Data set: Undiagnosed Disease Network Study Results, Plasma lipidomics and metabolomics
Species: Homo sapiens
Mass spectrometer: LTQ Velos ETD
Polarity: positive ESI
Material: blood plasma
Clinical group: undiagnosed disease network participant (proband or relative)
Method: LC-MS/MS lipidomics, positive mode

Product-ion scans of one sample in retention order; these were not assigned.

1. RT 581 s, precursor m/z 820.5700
| Mass | norm. int. |
| ---: | ---: |
| 802.527 | 18 |
| 788.595 | 12 |
| 770.493 | 31 |
| 735.342 | 2 |
| 720.459 | 83 |
| 714.362 | 2 |
| 650.397 | 95 |
| 564.322 | 3 |
| 496.343 | 4 |
| 184.006 | 100 |

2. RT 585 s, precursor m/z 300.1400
| Mass | norm. int. |
| ---: | ---: |
| 283.205 | 41 |
| 282.225 | 100 |
| 273.185 | 12 |
| 272.240 | 9 |
| 254.195 | 17 |
| 240.175 | 11 |
| 236.060 | 8 |
| 226.261 | 17 |
| 225.276 | 9 |
| 223.279 | 9 |

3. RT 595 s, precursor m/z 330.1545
| Mass | norm. int. |
| ---: | ---: |
| 313.261 | 41 |
| 312.284 | 27 |
| 272.164 | 25 |
| 269.333 | 10 |
| 268.253 | 27 |
| 254.078 | 9 |
| 245.117 | 11 |
| 207.093 | 100 |
| 186.113 | 15 |
| 145.074 | 8 |

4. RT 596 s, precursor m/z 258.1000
| Mass | norm. int. |
| ---: | ---: |
| 241.144 | 100 |
| 240.144 | 72 |
| 230.257 | 8 |
| 225.964 | 18 |
| 198.087 | 21 |
| 195.150 | 10 |
| 184.158 | 15 |
| 173.200 | 13 |
| 104.064 | 13 |
| 94.077 | 7 |

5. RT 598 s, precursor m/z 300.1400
| Mass | norm. int. |
| ---: | ---: |
| 300.137 | 100 |
| 283.249 | 56 |
| 282.348 | 46 |
| 268.264 | 17 |
| 240.227 | 14 |
| 239.116 | 6 |
| 226.117 | 9 |
| 211.963 | 13 |
| 147.020 | 9 |
| 137.069 | 12 |

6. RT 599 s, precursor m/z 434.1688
| Mass | norm. int. |
| ---: | ---: |
| 417.056 | 15 |
| 416.443 | 5 |
| 415.238 | 2 |
| 385.066 | 100 |
| 311.097 | 1 |
| 237.040 | 33 |

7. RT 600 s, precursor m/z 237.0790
| Mass | norm. int. |
| ---: | ---: |
| 219.162 | 100 |
| 207.145 | 15 |
| 191.073 | 37 |
| 179.174 | 16 |
| 159.056 | 8 |
| 137.057 | 9 |
| 105.143 | 13 |
| 104.081 | 52 |
| 89.082 | 25 |
| 74.065 | 7 |

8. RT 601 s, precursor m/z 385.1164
| Mass | norm. int. |
| ---: | ---: |
| 385.117 | 4 |
| 299.062 | 16 |
| 297.046 | 5 |
| 281.051 | 25 |
| 237.080 | 6 |
| 181.071 | 18 |
| 163.061 | 100 |
| 149.045 | 11 |
| 147.066 | 2 |
| 146.093 | 1 |

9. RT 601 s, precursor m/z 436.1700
| Mass | norm. int. |
| ---: | ---: |
| 387.113 | 4 |
| 313.096 | 2 |
| 283.047 | 2 |
| 239.076 | 100 |
| 238.080 | 30 |
| 237.079 | 81 |
| 181.071 | 3 |
| 165.057 | 6 |
| 164.059 | 2 |
| 163.060 | 16 |

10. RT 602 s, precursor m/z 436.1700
| Mass | norm. int. |
| ---: | ---: |
| 418.995 | 26 |
| 417.491 | 2 |
| 387.123 | 100 |
| 386.338 | 8 |
| 385.229 | 2 |
| 313.115 | 1 |
| 239.101 | 17 |
| 238.090 | 6 |
| 237.082 | 11 |

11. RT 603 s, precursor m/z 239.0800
| Mass | norm. int. |
| ---: | ---: |
| 221.062 | 100 |
| 211.206 | 26 |
| 197.094 | 52 |
| 181.010 | 26 |
| 179.096 | 24 |
| 151.134 | 47 |
| 133.094 | 23 |
| 123.128 | 29 |
| 109.138 | 18 |
| 105.127 | 20 |

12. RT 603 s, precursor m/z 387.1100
| Mass | norm. int. |
| ---: | ---: |
| 387.115 | 6 |
| 301.059 | 19 |
| 283.048 | 28 |
| 281.051 | 7 |
| 183.067 | 8 |
| 181.071 | 18 |
| 165.057 | 50 |
| 164.060 | 14 |
| 163.061 | 100 |
| 149.045 | 11 |

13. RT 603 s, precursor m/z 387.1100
| Mass | norm. int. |
| ---: | ---: |
| 301.149 | 2 |
| 283.022 | 4 |
| 281.101 | 2 |
| 239.145 | 2 |
| 183.042 | 3 |
| 181.080 | 5 |
| 164.980 | 64 |
| 164.001 | 26 |
| 162.998 | 100 |
| 149.019 | 2 |

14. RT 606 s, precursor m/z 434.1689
| Mass | norm. int. |
| ---: | ---: |
| 417.156 | 16 |
| 414.983 | 1 |
| 385.100 | 100 |
| 237.082 | 27 |

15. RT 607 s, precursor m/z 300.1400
| Mass | norm. int. |
| ---: | ---: |
| 283.103 | 100 |
| 282.231 | 90 |
| 264.201 | 20 |
| 255.315 | 12 |
| 242.185 | 12 |
| 240.169 | 14 |
| 227.133 | 18 |
| 221.740 | 10 |
| 180.184 | 9 |
| 168.092 | 9 |

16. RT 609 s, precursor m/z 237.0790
| Mass | norm. int. |
| ---: | ---: |
| 217.926 | 24 |
| 208.902 | 100 |
| 190.958 | 47 |
| 179.073 | 28 |
| 177.184 | 32 |
| 163.158 | 31 |
| 159.139 | 42 |
| 121.987 | 36 |
| 105.128 | 41 |
| 104.111 | 53 |

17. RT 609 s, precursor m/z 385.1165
| Mass | norm. int. |
| ---: | ---: |
| 385.118 | 4 |
| 299.062 | 16 |
| 297.046 | 4 |
| 281.051 | 24 |
| 237.079 | 5 |
| 181.071 | 19 |
| 167.055 | 1 |
| 163.061 | 100 |
| 149.045 | 11 |
| 147.066 | 2 |

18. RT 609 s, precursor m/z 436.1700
| Mass | norm. int. |
| ---: | ---: |
| 425.432 | 4 |
| 418.340 | 4 |
| 387.117 | 4 |
| 322.146 | 3 |
| 239.076 | 100 |
| 238.080 | 35 |
| 237.080 | 85 |
| 209.817 | 3 |
| 165.057 | 5 |
| 163.061 | 13 |

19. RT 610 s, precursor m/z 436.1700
| Mass | norm. int. |
| ---: | ---: |
| 418.857 | 26 |
| 417.136 | 3 |
| 387.075 | 100 |
| 386.372 | 6 |
| 377.128 | 1 |
| 313.226 | 2 |
| 239.088 | 18 |
| 238.123 | 4 |
| 237.007 | 11 |

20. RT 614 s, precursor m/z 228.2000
| Mass | norm. int. |
| ---: | ---: |
| 211.100 | 100 |
| 210.111 | 17 |
| 193.086 | 99 |
| 175.064 | 41 |
| 151.031 | 3 |
| 129.020 | 2 |
| 111.037 | 2 |
| 109.082 | 3 |
| 97.049 | 4 |
| 95.085 | 3 |

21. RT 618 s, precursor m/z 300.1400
| Mass | norm. int. |
| ---: | ---: |
| 283.129 | 100 |
| 282.193 | 51 |
| 259.177 | 12 |
| 258.123 | 11 |
| 226.058 | 9 |
| 169.106 | 11 |
| 167.837 | 9 |
| 156.117 | 11 |
| 107.954 | 18 |
| 101.111 | 21 |

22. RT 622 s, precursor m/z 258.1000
| Mass | norm. int. |
| ---: | ---: |
| 241.073 | 100 |
| 240.000 | 72 |
| 230.121 | 5 |
| 216.242 | 6 |
| 211.023 | 4 |
| 197.129 | 4 |
| 186.071 | 6 |
| 170.151 | 3 |
| 128.105 | 4 |
| 123.096 | 4 |

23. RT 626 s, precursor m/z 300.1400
| Mass | norm. int. |
| ---: | ---: |
| 283.188 | 100 |
| 282.320 | 65 |
| 271.184 | 19 |
| 264.333 | 8 |
| 254.286 | 21 |
| 237.119 | 13 |
| 171.174 | 36 |
| 152.043 | 13 |
| 124.067 | 12 |
| 96.009 | 16 |

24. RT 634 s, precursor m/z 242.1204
| Mass | norm. int. |
| ---: | ---: |
| 225.177 | 52 |
| 224.174 | 100 |
| 206.929 | 14 |
| 196.123 | 9 |
| 183.173 | 13 |
| 182.040 | 60 |
| 168.987 | 14 |
| 168.169 | 11 |
| 164.086 | 8 |
| 98.124 | 13 |

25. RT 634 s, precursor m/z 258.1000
| Mass | norm. int. |
| ---: | ---: |
| 241.182 | 100 |
| 240.218 | 78 |
| 239.217 | 17 |
| 230.015 | 23 |
| 222.971 | 38 |
| 216.875 | 13 |
| 201.253 | 14 |
| 198.086 | 37 |
| 181.221 | 11 |
| 114.110 | 14 |

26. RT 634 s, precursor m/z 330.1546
| Mass | norm. int. |
| ---: | ---: |
| 330.156 | 100 |
| 258.098 | 1 |
| 186.058 | 12 |
| 145.104 | 8 |

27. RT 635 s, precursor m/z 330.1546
| Mass | norm. int. |
| ---: | ---: |
| 313.189 | 22 |
| 312.188 | 21 |
| 272.100 | 10 |
| 269.206 | 7 |
| 268.218 | 29 |
| 258.144 | 9 |
| 255.152 | 7 |
| 207.055 | 100 |
| 186.072 | 41 |
| 145.028 | 10 |

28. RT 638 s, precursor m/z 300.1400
| Mass | norm. int. |
| ---: | ---: |
| 291.351 | 8 |
| 283.148 | 100 |
| 266.148 | 34 |
| 242.239 | 13 |
| 212.162 | 11 |
| 198.102 | 16 |
| 172.156 | 12 |
| 168.021 | 54 |
| 159.210 | 31 |
| 151.813 | 17 |

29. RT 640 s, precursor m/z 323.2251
| Mass | norm. int. |
| ---: | ---: |
| 306.248 | 10 |
| 305.212 | 100 |
| 287.281 | 21 |
| 281.065 | 10 |
| 277.231 | 13 |
| 265.144 | 15 |
| 263.112 | 32 |
| 235.149 | 12 |
| 209.154 | 14 |
| 123.088 | 10 |

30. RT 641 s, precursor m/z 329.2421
| Mass | norm. int. |
| ---: | ---: |
| 311.188 | 100 |
| 283.250 | 33 |
| 268.202 | 73 |
| 255.105 | 75 |
| 252.989 | 29 |
| 197.088 | 32 |
| 186.011 | 26 |
| 183.092 | 35 |
| 181.105 | 27 |
| 137.070 | 29 |

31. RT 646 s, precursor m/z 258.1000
| Mass | norm. int. |
| ---: | ---: |
| 241.106 | 100 |
| 240.227 | 70 |
| 239.130 | 13 |
| 198.175 | 8 |
| 197.219 | 8 |
| 187.214 | 11 |
| 184.191 | 9 |
| 131.074 | 8 |
| 114.104 | 8 |
| 101.979 | 8 |

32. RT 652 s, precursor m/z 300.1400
| Mass | norm. int. |
| ---: | ---: |
| 283.236 | 91 |
| 281.995 | 100 |
| 265.185 | 15 |
| 263.976 | 14 |
| 258.225 | 15 |
| 241.151 | 26 |
| 240.231 | 13 |
| 212.116 | 15 |
| 139.172 | 26 |
| 137.103 | 13 |

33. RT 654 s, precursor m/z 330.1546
| Mass | norm. int. |
| ---: | ---: |
| 313.155 | 25 |
| 312.203 | 45 |
| 272.217 | 10 |
| 269.302 | 21 |
| 268.184 | 24 |
| 256.203 | 7 |
| 207.079 | 100 |
| 186.030 | 23 |
| 183.080 | 7 |
| 145.140 | 9 |

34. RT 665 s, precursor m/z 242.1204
| Mass | norm. int. |
| ---: | ---: |
| 225.114 | 57 |
| 224.132 | 100 |
| 213.996 | 22 |
| 206.148 | 16 |
| 201.029 | 16 |
| 200.067 | 32 |
| 183.087 | 30 |
| 182.172 | 72 |
| 128.163 | 19 |
| 123.085 | 19 |

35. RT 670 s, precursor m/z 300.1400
| Mass | norm. int. |
| ---: | ---: |
| 283.300 | 83 |
| 282.317 | 100 |
| 265.255 | 21 |
| 257.315 | 20 |
| 254.756 | 27 |
| 244.198 | 15 |
| 223.193 | 33 |
| 215.077 | 42 |
| 168.117 | 17 |
| 112.027 | 26 |

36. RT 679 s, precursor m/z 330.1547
| Mass | norm. int. |
| ---: | ---: |
| 313.228 | 18 |
| 312.274 | 21 |
| 272.135 | 12 |
| 270.228 | 9 |
| 269.276 | 9 |
| 268.204 | 15 |
| 256.185 | 13 |
| 245.009 | 8 |
| 207.061 | 100 |
| 186.138 | 22 |

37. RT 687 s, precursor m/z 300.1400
| Mass | norm. int. |
| ---: | ---: |
| 283.201 | 100 |
| 282.334 | 60 |
| 266.230 | 14 |
| 258.201 | 20 |
| 240.195 | 29 |
| 224.158 | 14 |
| 212.257 | 13 |
| 211.150 | 30 |
| 136.974 | 12 |
| 128.172 | 13 |

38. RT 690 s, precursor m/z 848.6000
| Mass | norm. int. |
| ---: | ---: |
| 830.572 | 23 |
| 816.556 | 15 |
| 798.501 | 33 |
| 789.466 | 3 |
| 763.079 | 4 |
| 748.466 | 86 |
| 678.416 | 100 |
| 564.340 | 4 |
| 524.415 | 4 |
| 183.988 | 72 |

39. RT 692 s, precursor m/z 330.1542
| Mass | norm. int. |
| ---: | ---: |
| 313.237 | 17 |
| 312.259 | 25 |
| 295.180 | 7 |
| 272.106 | 21 |
| 258.254 | 7 |
| 256.225 | 7 |
| 244.910 | 8 |
| 207.130 | 100 |
| 186.088 | 32 |
| 145.108 | 8 |

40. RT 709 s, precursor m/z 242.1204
| Mass | norm. int. |
| ---: | ---: |
| 224.204 | 100 |
| 200.928 | 19 |
| 200.107 | 18 |
| 196.143 | 30 |
| 181.928 | 88 |
| 171.110 | 11 |
| 169.158 | 21 |
| 164.047 | 12 |
| 126.029 | 9 |
| 110.050 | 8 |

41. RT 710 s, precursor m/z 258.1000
| Mass | norm. int. |
| ---: | ---: |
| 241.092 | 100 |
| 240.100 | 35 |
| 239.142 | 27 |
| 223.199 | 12 |
| 216.857 | 21 |
| 212.957 | 11 |
| 200.143 | 11 |
| 199.075 | 13 |
| 184.204 | 10 |
| 104.117 | 17 |

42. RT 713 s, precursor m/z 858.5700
| Mass | norm. int. |
| ---: | ---: |
| 841.487 | 21 |
| 840.518 | 57 |
| 822.500 | 45 |
| 802.465 | 100 |
| 800.681 | 19 |
| 799.467 | 25 |
| 798.491 | 22 |
| 773.643 | 71 |
| 772.958 | 37 |
| 718.421 | 32 |

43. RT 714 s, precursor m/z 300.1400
| Mass | norm. int. |
| ---: | ---: |
| 283.183 | 100 |
| 282.216 | 62 |
| 241.183 | 52 |
| 239.988 | 20 |
| 225.798 | 26 |
| 212.193 | 26 |
| 209.017 | 31 |
| 199.026 | 19 |
| 173.021 | 21 |
| 126.990 | 19 |

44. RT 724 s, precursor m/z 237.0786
| Mass | norm. int. |
| ---: | ---: |
| 219.130 | 100 |
| 218.129 | 13 |
| 209.124 | 7 |
| 201.156 | 14 |
| 178.956 | 17 |
| 177.209 | 31 |
| 159.061 | 11 |
| 123.080 | 10 |
| 105.046 | 11 |
| 104.055 | 93 |

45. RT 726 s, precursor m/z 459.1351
| Mass | norm. int. |
| ---: | ---: |
| 355.070 | 10 |
| 299.062 | 4 |
| 285.010 | 4 |
| 281.051 | 6 |
| 239.095 | 3 |
| 237.079 | 100 |
| 221.084 | 11 |
| 181.071 | 4 |
| 163.061 | 18 |
| 149.045 | 5 |

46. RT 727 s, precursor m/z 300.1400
| Mass | norm. int. |
| ---: | ---: |
| 283.096 | 72 |
| 282.226 | 100 |
| 265.178 | 21 |
| 258.033 | 18 |
| 255.158 | 46 |
| 243.033 | 20 |
| 240.108 | 27 |
| 222.124 | 15 |
| 218.146 | 15 |
| 184.196 | 14 |

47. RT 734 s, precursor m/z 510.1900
| Mass | norm. int. |
| ---: | ---: |
| 493.408 | 5 |
| 492.455 | 3 |
| 461.012 | 100 |
| 451.517 | 2 |
| 449.873 | 1 |
| 313.030 | 4 |
| 311.083 | 1 |
| 239.034 | 16 |
| 238.015 | 7 |
| 237.024 | 18 |

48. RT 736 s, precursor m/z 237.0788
| Mass | norm. int. |
| ---: | ---: |
| 220.073 | 8 |
| 219.085 | 100 |
| 195.104 | 7 |
| 191.145 | 7 |
| 179.032 | 22 |
| 177.127 | 13 |
| 172.192 | 7 |
| 122.991 | 8 |
| 105.043 | 9 |
| 104.077 | 26 |

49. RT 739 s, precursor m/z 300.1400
| Mass | norm. int. |
| ---: | ---: |
| 283.153 | 100 |
| 267.272 | 17 |
| 258.747 | 17 |
| 254.995 | 29 |
| 254.084 | 23 |
| 244.191 | 46 |
| 232.215 | 11 |
| 142.986 | 13 |
| 131.970 | 14 |
| 72.066 | 13 |

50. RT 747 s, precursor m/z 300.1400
| Mass | norm. int. |
| ---: | ---: |
| 283.160 | 100 |
| 282.282 | 87 |
| 272.295 | 20 |
| 271.125 | 19 |
| 264.314 | 22 |
| 254.279 | 26 |
| 245.051 | 20 |
| 240.096 | 64 |
| 194.233 | 27 |
| 72.084 | 24 |

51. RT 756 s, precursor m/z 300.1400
| Mass | norm. int. |
| ---: | ---: |
| 283.178 | 100 |
| 282.136 | 84 |
| 271.171 | 15 |
| 258.095 | 21 |
| 255.240 | 14 |
| 240.103 | 15 |
| 223.036 | 20 |
| 185.149 | 22 |
| 168.049 | 19 |
| 157.168 | 19 |

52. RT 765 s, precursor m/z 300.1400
| Mass | norm. int. |
| ---: | ---: |
| 283.189 | 100 |
| 282.236 | 48 |
| 265.286 | 16 |
| 257.245 | 10 |
| 241.275 | 12 |
| 240.212 | 6 |
| 179.165 | 18 |
| 166.047 | 8 |
| 144.957 | 8 |
| 135.009 | 8 |

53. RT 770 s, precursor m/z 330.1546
| Mass | norm. int. |
| ---: | ---: |
| 313.286 | 21 |
| 312.176 | 20 |
| 284.266 | 8 |
| 272.277 | 18 |
| 269.236 | 13 |
| 268.323 | 12 |
| 258.229 | 10 |
| 213.066 | 8 |
| 207.197 | 100 |
| 186.105 | 17 |

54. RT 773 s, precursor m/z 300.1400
| Mass | norm. int. |
| ---: | ---: |
| 283.052 | 100 |
| 282.252 | 65 |
| 256.270 | 20 |
| 253.317 | 18 |
| 252.278 | 11 |
| 226.123 | 14 |
| 188.192 | 16 |
| 172.150 | 13 |
| 141.129 | 18 |
| 128.172 | 14 |

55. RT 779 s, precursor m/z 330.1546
| Mass | norm. int. |
| ---: | ---: |
| 313.113 | 29 |
| 312.287 | 16 |
| 311.318 | 6 |
| 269.270 | 7 |
| 268.146 | 18 |
| 258.077 | 10 |
| 206.993 | 100 |
| 187.080 | 6 |
| 185.957 | 21 |
| 145.059 | 8 |

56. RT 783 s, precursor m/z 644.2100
| Mass | norm. int. |
| ---: | ---: |
| 611.007 | 51 |
| 514.248 | 47 |
| 497.203 | 50 |
| 427.131 | 48 |
| 357.068 | 100 |
| 339.854 | 51 |
| 321.691 | 46 |
| 237.079 | 63 |
| 195.776 | 50 |
| 148.194 | 50 |

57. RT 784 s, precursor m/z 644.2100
| Mass | norm. int. |
| ---: | ---: |
| 627.486 | 23 |
| 626.494 | 25 |
| 609.071 | 31 |
| 594.944 | 100 |
| 447.140 | 20 |
| 373.100 | 34 |
| 371.030 | 26 |
| 357.044 | 30 |
| 356.146 | 19 |
| 355.192 | 24 |

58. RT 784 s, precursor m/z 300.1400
| Mass | norm. int. |
| ---: | ---: |
| 283.234 | 72 |
| 282.218 | 100 |
| 272.173 | 14 |
| 265.248 | 14 |
| 240.110 | 18 |
| 223.176 | 35 |
| 210.095 | 11 |
| 189.213 | 13 |
| 143.884 | 13 |
| 105.907 | 12 |

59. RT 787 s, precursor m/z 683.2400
| Mass | norm. int. |
| ---: | ---: |
| 674.142 | 39 |
| 666.288 | 26 |
| 665.281 | 100 |
| 664.499 | 28 |
| 644.942 | 25 |
| 637.384 | 21 |
| 624.463 | 49 |
| 623.273 | 80 |
| 598.577 | 35 |
| 597.674 | 38 |

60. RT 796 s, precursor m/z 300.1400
| Mass | norm. int. |
| ---: | ---: |
| 290.047 | 12 |
| 286.258 | 61 |
| 283.219 | 100 |
| 282.247 | 56 |
| 250.050 | 14 |
| 245.187 | 8 |
| 242.052 | 52 |
| 240.284 | 10 |
| 183.177 | 9 |
| 167.111 | 27 |

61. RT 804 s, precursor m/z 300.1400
| Mass | norm. int. |
| ---: | ---: |
| 283.244 | 100 |
| 282.173 | 58 |
| 265.258 | 28 |
| 258.014 | 21 |
| 254.169 | 23 |
| 239.947 | 39 |
| 210.962 | 22 |
| 168.045 | 22 |
| 165.073 | 25 |
| 125.921 | 16 |

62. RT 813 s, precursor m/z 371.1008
| Mass | norm. int. |
| ---: | ---: |
| 355.070 | 91 |
| 339.037 | 4 |
| 299.061 | 7 |
| 285.010 | 100 |
| 281.051 | 10 |
| 268.978 | 4 |
| 266.999 | 53 |
| 167.055 | 2 |
| 149.045 | 6 |
| 91.057 | 1 |

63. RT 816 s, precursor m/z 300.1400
| Mass | norm. int. |
| ---: | ---: |
| 283.205 | 86 |
| 282.153 | 100 |
| 264.247 | 12 |
| 254.027 | 20 |
| 241.264 | 19 |
| 240.197 | 28 |
| 207.961 | 10 |
| 205.111 | 11 |
| 168.096 | 17 |
| 97.074 | 15 |

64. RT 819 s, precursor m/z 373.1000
| Mass | norm. int. |
| ---: | ---: |
| 357.068 | 100 |
| 301.060 | 6 |
| 299.181 | 5 |
| 287.007 | 90 |
| 286.009 | 15 |
| 285.010 | 20 |
| 268.996 | 35 |
| 268.002 | 5 |
| 266.997 | 8 |
| 186.057 | 8 |

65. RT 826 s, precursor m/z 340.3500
| Mass | norm. int. |
| ---: | ---: |
| 323.323 | 100 |
| 322.329 | 11 |
| 305.300 | 46 |
| 304.336 | 5 |
| 303.319 | 4 |
| 270.255 | 3 |
| 256.272 | 3 |
| 241.268 | 2 |
| 227.252 | 2 |
| 170.142 | 2 |

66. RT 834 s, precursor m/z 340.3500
| Mass | norm. int. |
| ---: | ---: |
| 323.292 | 100 |
| 322.333 | 11 |
| 305.298 | 51 |
| 304.292 | 5 |
| 303.264 | 4 |
| 284.327 | 3 |
| 270.223 | 3 |
| 242.200 | 3 |
| 241.217 | 3 |
| 213.179 | 3 |

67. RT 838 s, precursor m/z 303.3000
| Mass | norm. int. |
| ---: | ---: |
| 247.190 | 42 |
| 233.161 | 37 |
| 219.259 | 53 |
| 205.163 | 41 |
| 191.103 | 42 |
| 177.087 | 55 |
| 163.066 | 68 |
| 149.069 | 98 |
| 135.026 | 100 |
| 121.055 | 45 |

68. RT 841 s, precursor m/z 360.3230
| Mass | norm. int. |
| ---: | ---: |
| 343.196 | 100 |
| 342.271 | 88 |
| 330.362 | 21 |
| 319.198 | 25 |
| 318.122 | 21 |
| 305.164 | 20 |
| 300.767 | 81 |
| 279.088 | 22 |
| 275.091 | 23 |
| 236.276 | 18 |

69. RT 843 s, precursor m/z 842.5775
| Mass | norm. int. |
| ---: | ---: |
| 824.555 | 100 |
| 795.621 | 27 |
| 784.080 | 21 |
| 762.350 | 19 |
| 757.361 | 42 |
| 756.564 | 19 |
| 755.565 | 22 |
| 706.708 | 25 |
| 695.376 | 24 |
| 610.115 | 22 |

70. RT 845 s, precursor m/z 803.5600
| Mass | norm. int. |
| ---: | ---: |
| 786.600 | 16 |
| 785.987 | 18 |
| 784.777 | 5 |
| 730.464 | 7 |
| 729.625 | 4 |
| 221.182 | 19 |
| 220.121 | 71 |
| 219.128 | 100 |
| 204.151 | 4 |
| 203.067 | 7 |

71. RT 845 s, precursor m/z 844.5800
| Mass | norm. int. |
| ---: | ---: |
| 838.627 | 12 |
| 788.377 | 100 |
| 787.399 | 17 |
| 785.400 | 37 |
| 732.272 | 12 |
| 682.470 | 16 |
| 520.520 | 21 |
| 504.552 | 11 |
| 502.438 | 21 |
| 264.166 | 21 |

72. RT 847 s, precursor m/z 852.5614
| Mass | norm. int. |
| ---: | ---: |
| 835.496 | 32 |
| 834.678 | 41 |
| 816.336 | 55 |
| 808.728 | 52 |
| 794.341 | 27 |
| 793.442 | 100 |
| 768.248 | 63 |
| 767.222 | 68 |
| 695.503 | 34 |
| 652.313 | 29 |

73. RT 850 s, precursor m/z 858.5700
| Mass | norm. int. |
| ---: | ---: |
| 840.610 | 95 |
| 822.468 | 52 |
| 799.532 | 100 |
| 798.539 | 50 |
| 795.591 | 31 |
| 774.176 | 38 |
| 773.264 | 71 |
| 722.909 | 34 |
| 640.197 | 69 |
| 604.296 | 36 |

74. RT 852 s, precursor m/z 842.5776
| Mass | norm. int. |
| ---: | ---: |
| 824.430 | 23 |
| 813.477 | 13 |
| 806.867 | 19 |
| 757.623 | 100 |
| 711.605 | 19 |
| 709.377 | 41 |
| 631.298 | 17 |
| 617.598 | 17 |
| 439.176 | 16 |
| 183.875 | 40 |

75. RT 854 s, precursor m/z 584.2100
| Mass | norm. int. |
| ---: | ---: |
| 313.095 | 7 |
| 312.098 | 3 |
| 311.098 | 5 |
| 239.076 | 55 |
| 238.080 | 32 |
| 237.079 | 100 |
| 163.060 | 2 |

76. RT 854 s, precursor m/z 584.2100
| Mass | norm. int. |
| ---: | ---: |
| 535.109 | 100 |
| 534.210 | 10 |
| 387.162 | 1 |
| 373.096 | 5 |
| 371.108 | 3 |
| 313.093 | 3 |
| 311.133 | 2 |
| 239.047 | 15 |
| 238.059 | 8 |
| 237.079 | 20 |

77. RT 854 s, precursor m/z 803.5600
| Mass | norm. int. |
| ---: | ---: |
| 640.948 | 2 |
| 565.685 | 2 |
| 405.031 | 2 |
| 309.906 | 2 |
| 220.178 | 25 |
| 219.175 | 32 |
| 203.142 | 2 |
| 185.077 | 12 |
| 184.073 | 100 |
| 124.999 | 2 |

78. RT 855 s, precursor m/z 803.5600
| Mass | norm. int. |
| ---: | ---: |
| 786.515 | 26 |
| 785.764 | 22 |
| 784.957 | 7 |
| 730.326 | 9 |
| 413.298 | 6 |
| 221.179 | 15 |
| 220.142 | 83 |
| 219.114 | 100 |
| 203.150 | 6 |
| 184.032 | 10 |

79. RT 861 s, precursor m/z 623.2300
| Mass | norm. int. |
| ---: | ---: |
| 605.431 | 29 |
| 604.655 | 15 |
| 567.276 | 100 |
| 563.389 | 26 |
| 533.508 | 19 |
| 511.254 | 13 |
| 367.331 | 19 |
| 337.286 | 13 |
| 313.229 | 67 |
| 239.274 | 11 |

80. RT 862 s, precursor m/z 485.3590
| Mass | norm. int. |
| ---: | ---: |
| 468.448 | 53 |
| 467.426 | 100 |
| 457.426 | 24 |
| 427.193 | 20 |
| 425.362 | 24 |
| 424.722 | 19 |
| 411.155 | 14 |
| 401.183 | 38 |
| 400.141 | 14 |
| 355.303 | 20 |

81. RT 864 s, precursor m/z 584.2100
| Mass | norm. int. |
| ---: | ---: |
| 313.095 | 5 |
| 312.100 | 2 |
| 311.099 | 4 |
| 239.076 | 52 |
| 238.080 | 28 |
| 237.079 | 100 |
| 163.061 | 2 |

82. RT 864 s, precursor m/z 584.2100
| Mass | norm. int. |
| ---: | ---: |
| 535.039 | 100 |
| 534.285 | 11 |
| 373.062 | 6 |
| 372.022 | 2 |
| 371.074 | 3 |
| 313.095 | 3 |
| 311.107 | 2 |
| 238.974 | 14 |
| 237.994 | 6 |
| 236.966 | 21 |

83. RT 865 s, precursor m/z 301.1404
| Mass | norm. int. |
| ---: | ---: |
| 283.094 | 27 |
| 259.037 | 5 |
| 245.062 | 12 |
| 243.001 | 14 |
| 241.180 | 18 |
| 240.146 | 100 |
| 176.863 | 5 |
| 164.881 | 5 |
| 163.150 | 8 |
| 158.925 | 4 |

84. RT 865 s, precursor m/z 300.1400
| Mass | norm. int. |
| ---: | ---: |
| 283.899 | 11 |
| 283.173 | 100 |
| 282.194 | 50 |
| 269.193 | 13 |
| 241.207 | 23 |
| 240.187 | 14 |
| 228.113 | 12 |
| 172.160 | 10 |
| 149.051 | 11 |
| 114.095 | 16 |

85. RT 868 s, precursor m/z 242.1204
| Mass | norm. int. |
| ---: | ---: |
| 225.190 | 26 |
| 224.081 | 100 |
| 200.003 | 14 |
| 199.175 | 12 |
| 196.034 | 16 |
| 188.208 | 11 |
| 182.081 | 59 |
| 168.217 | 14 |
| 122.091 | 11 |
| 80.991 | 11 |

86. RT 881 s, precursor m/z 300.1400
| Mass | norm. int. |
| ---: | ---: |
| 283.331 | 100 |
| 282.353 | 51 |
| 254.103 | 9 |
| 242.149 | 4 |
| 236.876 | 3 |
| 215.169 | 8 |
| 209.091 | 5 |
| 205.233 | 3 |
| 97.101 | 9 |
| 81.089 | 3 |

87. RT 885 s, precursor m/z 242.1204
| Mass | norm. int. |
| ---: | ---: |
| 225.123 | 51 |
| 224.091 | 76 |
| 214.272 | 13 |
| 200.179 | 26 |
| 183.110 | 15 |
| 182.003 | 100 |
| 125.089 | 12 |
| 113.983 | 11 |
| 110.082 | 10 |
| 99.103 | 12 |

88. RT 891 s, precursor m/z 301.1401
| Mass | norm. int. |
| ---: | ---: |
| 283.166 | 44 |
| 273.266 | 12 |
| 267.151 | 7 |
| 259.161 | 8 |
| 245.083 | 19 |
| 240.917 | 12 |
| 240.189 | 100 |
| 207.073 | 9 |
| 167.097 | 11 |
| 159.030 | 12 |

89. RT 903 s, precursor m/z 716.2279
| Mass | norm. int. |
| ---: | ---: |
| 429.089 | 19 |
| 359.029 | 32 |
| 355.070 | 100 |
| 341.018 | 41 |
| 299.062 | 17 |
| 285.010 | 27 |
| 281.051 | 27 |
| 266.999 | 14 |
| 237.080 | 72 |
| 223.064 | 15 |

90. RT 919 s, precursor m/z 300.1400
| Mass | norm. int. |
| ---: | ---: |
| 285.704 | 10 |
| 283.211 | 100 |
| 269.765 | 14 |
| 258.021 | 12 |
| 254.995 | 8 |
| 253.172 | 8 |
| 247.096 | 11 |
| 204.030 | 9 |
| 153.172 | 8 |
| 110.117 | 9 |

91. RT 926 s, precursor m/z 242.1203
| Mass | norm. int. |
| ---: | ---: |
| 225.144 | 48 |
| 224.119 | 100 |
| 214.168 | 24 |
| 207.214 | 21 |
| 206.209 | 9 |
| 200.233 | 15 |
| 199.177 | 12 |
| 196.049 | 17 |
| 182.229 | 44 |
| 181.029 | 14 |

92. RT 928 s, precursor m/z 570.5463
| Mass | norm. int. |
| ---: | ---: |
| 553.355 | 13 |
| 496.417 | 12 |
| 371.161 | 6 |
| 328.252 | 15 |
| 272.237 | 100 |
| 271.257 | 8 |
| 254.218 | 22 |
| 225.108 | 43 |
| 149.030 | 6 |
| 134.958 | 10 |

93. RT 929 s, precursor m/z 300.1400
| Mass | norm. int. |
| ---: | ---: |
| 283.157 | 100 |
| 242.259 | 6 |
| 240.938 | 8 |
| 239.932 | 6 |
| 212.248 | 4 |
| 200.247 | 5 |
| 194.871 | 11 |
| 194.248 | 10 |
| 184.080 | 6 |
| 168.151 | 9 |

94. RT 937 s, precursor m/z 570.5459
| Mass | norm. int. |
| ---: | ---: |
| 553.464 | 8 |
| 514.244 | 21 |
| 496.561 | 11 |
| 328.329 | 15 |
| 272.304 | 100 |
| 254.276 | 21 |
| 225.160 | 46 |
| 149.104 | 7 |
| 134.982 | 10 |
| 123.047 | 6 |

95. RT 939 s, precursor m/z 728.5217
| Mass | norm. int. |
| ---: | ---: |
| 711.573 | 4 |
| 710.586 | 3 |
| 468.331 | 1 |
| 183.999 | 100 |

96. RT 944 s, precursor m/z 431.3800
| Mass | norm. int. |
| ---: | ---: |
| 413.243 | 34 |
| 412.264 | 35 |
| 403.265 | 21 |
| 402.281 | 36 |
| 207.019 | 12 |
| 206.041 | 17 |
| 205.037 | 20 |
| 166.980 | 51 |
| 165.996 | 61 |
| 165.001 | 100 |

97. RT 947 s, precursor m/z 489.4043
| Mass | norm. int. |
| ---: | ---: |
| 480.684 | 9 |
| 472.479 | 5 |
| 471.478 | 49 |
| 457.228 | 5 |
| 431.343 | 100 |
| 429.258 | 6 |
| 401.337 | 4 |
| 377.109 | 10 |
| 364.425 | 8 |
| 317.249 | 10 |

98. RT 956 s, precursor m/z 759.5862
| Mass | norm. int. |
| ---: | ---: |
| 640.443 | 8 |
| 590.722 | 6 |
| 463.092 | 6 |
| 369.270 | 6 |
| 312.351 | 6 |
| 202.045 | 6 |
| 186.078 | 9 |
| 185.076 | 17 |
| 184.073 | 100 |
| 149.045 | 9 |

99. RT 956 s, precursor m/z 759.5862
| Mass | norm. int. |
| ---: | ---: |
| 742.555 | 44 |
| 741.702 | 67 |
| 729.723 | 35 |
| 701.431 | 58 |
| 700.414 | 100 |
| 699.350 | 78 |
| 504.050 | 36 |
| 503.184 | 34 |
| 281.022 | 44 |
| 183.989 | 46 |

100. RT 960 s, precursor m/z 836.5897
| Mass | norm. int. |
| ---: | ---: |
| 819.532 | 8 |
| 818.493 | 44 |
| 805.064 | 7 |
| 804.441 | 100 |
| 778.518 | 17 |
| 777.609 | 12 |
| 776.858 | 8 |
| 700.423 | 7 |
| 494.455 | 8 |
| 493.408 | 9 |
